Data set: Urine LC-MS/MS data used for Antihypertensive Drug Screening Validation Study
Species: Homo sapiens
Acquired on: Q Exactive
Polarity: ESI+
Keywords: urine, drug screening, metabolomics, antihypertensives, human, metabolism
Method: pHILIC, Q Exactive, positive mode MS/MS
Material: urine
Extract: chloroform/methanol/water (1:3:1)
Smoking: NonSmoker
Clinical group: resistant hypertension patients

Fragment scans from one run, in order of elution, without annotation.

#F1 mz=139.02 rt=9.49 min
# ++++ [> 70 %]
56.965
# + [≤ 10 %]
81.045

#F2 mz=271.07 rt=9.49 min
# ++++ [> 70 %]
140.016
# +++ [30–70 %]
96.044 182.027
# ++ [10–30 %]
166.032 208.044
# + [≤ 10 %]
68.050 112.021 121.010 149.006 225.070

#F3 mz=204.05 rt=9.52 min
# ++++ [> 70 %]
85.029
# ++ [10–30 %]
60.081
# + [≤ 10 %]
57.034 145.049

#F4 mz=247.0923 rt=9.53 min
# ++++ [> 70 %]
247.093
# +++ [30–70 %]
90.055
# ++ [10–30 %]
85.029 97.029 111.055 115.039 157.061
# + [≤ 10 %]
57.034 69.034 70.029 71.013 86.096 87.055 88.040 114.066 115.069 124.087 133.061 201.124 224.033 229.081

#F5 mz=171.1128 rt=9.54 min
# ++++ [> 70 %]
125.108 171.114
# +++ [30–70 %]
84.044
# ++ [10–30 %]
130.050
# + [≤ 10 %]
56.050 57.057 72.044 84.081 108.081

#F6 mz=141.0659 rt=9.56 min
# ++++ [> 70 %]
81.045 123.056
# +++ [30–70 %]
95.060
# ++ [10–30 %]
141.065
# + [≤ 10 %]
54.034 68.050 112.087

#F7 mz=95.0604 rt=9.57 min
# ++++ [> 70 %]
53.998
# +++ [30–70 %]
54.034 95.060
# + [≤ 10 %]
68.050

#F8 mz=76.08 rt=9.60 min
# ++++ [> 70 %]
58.065
# +++ [30–70 %]
59.073

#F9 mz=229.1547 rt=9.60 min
# ++++ [> 70 %]
229.153
# +++ [30–70 %]
70.065
# ++ [10–30 %]
142.087
# + [≤ 10 %]
58.065 60.081 68.050 96.081 114.055

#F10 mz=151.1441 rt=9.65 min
# ++++ [> 70 %]
76.076
# +++ [30–70 %]
58.066
# ++ [10–30 %]
59.073

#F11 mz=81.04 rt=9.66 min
# ++++ [> 70 %]
54.034
# +++ [30–70 %]
53.998

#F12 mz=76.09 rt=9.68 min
# ++++ [> 70 %]
58.065
# +++ [30–70 %]
59.073

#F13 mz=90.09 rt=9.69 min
# ++++ [> 70 %]
72.081
# +++ [30–70 %]
90.091
# ++ [10–30 %]
70.065
# + [≤ 10 %]
56.050

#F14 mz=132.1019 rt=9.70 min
# ++++ [> 70 %]
86.096
# +++ [30–70 %]
132.103
# ++ [10–30 %]
58.066
# + [≤ 10 %]
59.073 70.065 86.060 88.075

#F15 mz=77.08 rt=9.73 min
# ++++ [> 70 %]
59.069
# +++ [30–70 %]
60.077 77.079

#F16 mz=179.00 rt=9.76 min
# ++++ [> 70 %]
104.968 119.992
# ++ [10–30 %]
90.916 96.957 102.952 122.978 136.994 156.007
# + [≤ 10 %]
58.065 100.937 106.948 114.968 121.063 124.956 130.947 145.972 151.980 160.802 160.994

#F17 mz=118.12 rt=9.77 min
# ++++ [> 70 %]
58.065
# +++ [30–70 %]
59.073

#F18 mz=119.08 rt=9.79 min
# ++++ [> 70 %]
58.066 59.069
# +++ [30–70 %]
59.073 60.077

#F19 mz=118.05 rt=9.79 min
# ++++ [> 70 %]
58.066
# +++ [30–70 %]
59.073

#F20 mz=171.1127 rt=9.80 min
# ++++ [> 70 %]
125.108 171.113
# ++ [10–30 %]
84.081 108.081
# + [≤ 10 %]
57.058 72.045 84.044 130.050 130.087 154.087

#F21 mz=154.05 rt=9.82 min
# ++++ [> 70 %]
154.050
# +++ [30–70 %]
109.053 126.055
# ++ [10–30 %]
80.049 108.044 136.039
# + [≤ 10 %]
51.954 53.039 92.050 96.044 130.873

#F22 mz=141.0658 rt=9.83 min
# ++++ [> 70 %]
81.045 95.060 123.055
# +++ [30–70 %]
112.087 141.065
# ++ [10–30 %]
68.050 85.076 97.076
# + [≤ 10 %]
58.065 70.065 96.068 98.071 99.055

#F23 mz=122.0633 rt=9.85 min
# ++++ [> 70 %]
58.066
# ++ [10–30 %]
61.011 79.021
# + [≤ 10 %]
53.003 122.063

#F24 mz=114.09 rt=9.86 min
# ++++ [> 70 %]
86.071 114.091
# ++ [10–30 %]
86.060 104.082

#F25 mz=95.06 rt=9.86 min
# ++++ [> 70 %]
53.998 95.060
# +++ [30–70 %]
54.034
# ++ [10–30 %]
68.050

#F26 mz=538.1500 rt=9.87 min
# ++++ [> 70 %]
362.112
# +++ [30–70 %]
341.129
# ++ [10–30 %]
199.022 220.004
# + [≤ 10 %]
79.054 165.101 367.111 538.145

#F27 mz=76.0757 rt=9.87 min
# ++++ [> 70 %]
58.065
# +++ [30–70 %]
59.073
# ++ [10–30 %]
76.076

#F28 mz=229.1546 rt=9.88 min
# ++++ [> 70 %]
229.153
# +++ [30–70 %]
70.065
# ++ [10–30 %]
58.065 142.087
# + [≤ 10 %]
60.081 68.050 96.081 114.055 114.091 118.086 124.076

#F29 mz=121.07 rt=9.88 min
# ++++ [> 70 %]
59.069 61.040
# +++ [30–70 %]
121.070
# ++ [10–30 %]
58.066
# + [≤ 10 %]
103.059 104.066

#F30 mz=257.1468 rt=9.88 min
# ++++ [> 70 %]
140.068
# +++ [30–70 %]
212.096
# ++ [10–30 %]
74.096
# + [≤ 10 %]
114.089 123.011 257.147

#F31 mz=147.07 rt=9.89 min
# ++++ [> 70 %]
64.927 123.965
# + [≤ 10 %]
105.954

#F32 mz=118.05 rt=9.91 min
# ++++ [> 70 %]
58.066
# +++ [30–70 %]
59.073

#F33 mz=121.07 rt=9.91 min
# ++++ [> 70 %]
61.040
# ++ [10–30 %]
59.069 121.069
# + [≤ 10 %]
58.065

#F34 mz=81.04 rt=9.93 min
# ++++ [> 70 %]
54.034
# +++ [30–70 %]
53.998
# + [≤ 10 %]
74.943

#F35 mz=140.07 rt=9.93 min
# ++++ [> 70 %]
140.068
# +++ [30–70 %]
74.096
# ++ [10–30 %]
122.043
# + [≤ 10 %]
56.965 94.048 96.063 98.984 114.089

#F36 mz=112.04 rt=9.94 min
# ++++ [> 70 %]
95.060
# +++ [30–70 %]
112.040
# ++ [10–30 %]
95.036
# + [≤ 10 %]
68.050

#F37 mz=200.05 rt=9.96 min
# ++++ [> 70 %]
56.965 135.008
# +++ [30–70 %]
116.997
# ++ [10–30 %]
153.018 177.029
# + [≤ 10 %]
70.073 98.987 112.121 113.117 131.910 158.025 159.021

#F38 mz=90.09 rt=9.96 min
# ++++ [> 70 %]
72.081
# +++ [30–70 %]
90.091
# ++ [10–30 %]
70.065

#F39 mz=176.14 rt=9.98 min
# ++++ [> 70 %]
118.086
# ++ [10–30 %]
58.066 59.073

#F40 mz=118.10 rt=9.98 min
# ++++ [> 70 %]
58.066
# +++ [30–70 %]
59.073
# + [≤ 10 %]
72.080

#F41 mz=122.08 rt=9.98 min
# ++++ [> 70 %]
61.040
# +++ [30–70 %]
58.066 62.037 62.043
# + [≤ 10 %]
61.011 79.021

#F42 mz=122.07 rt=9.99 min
# ++++ [> 70 %]
61.040
# +++ [30–70 %]
58.066 62.037 62.043
# + [≤ 10 %]
61.011 79.021

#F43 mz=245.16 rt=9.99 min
# ++++ [> 70 %]
245.160
# +++ [30–70 %]
70.065 71.061
# ++ [10–30 %]
72.080 115.087 158.081 214.117
# + [≤ 10 %]
71.049 74.024 88.087 116.071 132.988 157.096 175.108 210.077

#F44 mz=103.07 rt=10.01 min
# ++++ [> 70 %]
61.040
# +++ [30–70 %]
62.043
# ++ [10–30 %]
62.037

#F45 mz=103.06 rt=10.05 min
# ++++ [> 70 %]
61.040
# +++ [30–70 %]
62.037 62.043

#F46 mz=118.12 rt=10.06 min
# ++++ [> 70 %]
58.066
# +++ [30–70 %]
59.073
# ++ [10–30 %]
72.081

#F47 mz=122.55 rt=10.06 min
# ++++ [> 70 %]
61.040
# +++ [30–70 %]
62.037 62.043
# ++ [10–30 %]
58.066 63.044
# + [≤ 10 %]
119.030

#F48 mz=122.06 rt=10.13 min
# ++++ [> 70 %]
61.040
# +++ [30–70 %]
62.037 62.043
# ++ [10–30 %]
58.066
# + [≤ 10 %]
119.030

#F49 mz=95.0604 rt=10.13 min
# ++++ [> 70 %]
53.998 95.060
# +++ [30–70 %]
54.034
# ++ [10–30 %]
68.050

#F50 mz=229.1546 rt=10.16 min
# ++++ [> 70 %]
229.153
# +++ [30–70 %]
70.065
# ++ [10–30 %]
58.065 142.087
# + [≤ 10 %]
59.073 60.081 68.049 96.081 114.055 114.091 118.086 124.076

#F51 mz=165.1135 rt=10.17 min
# ++++ [> 70 %]
107.060 148.087
# +++ [30–70 %]
66.034 124.087 165.113
# ++ [10–30 %]
119.030
# + [≤ 10 %]
69.011 83.061 89.901 91.933 99.929 136.075 137.041
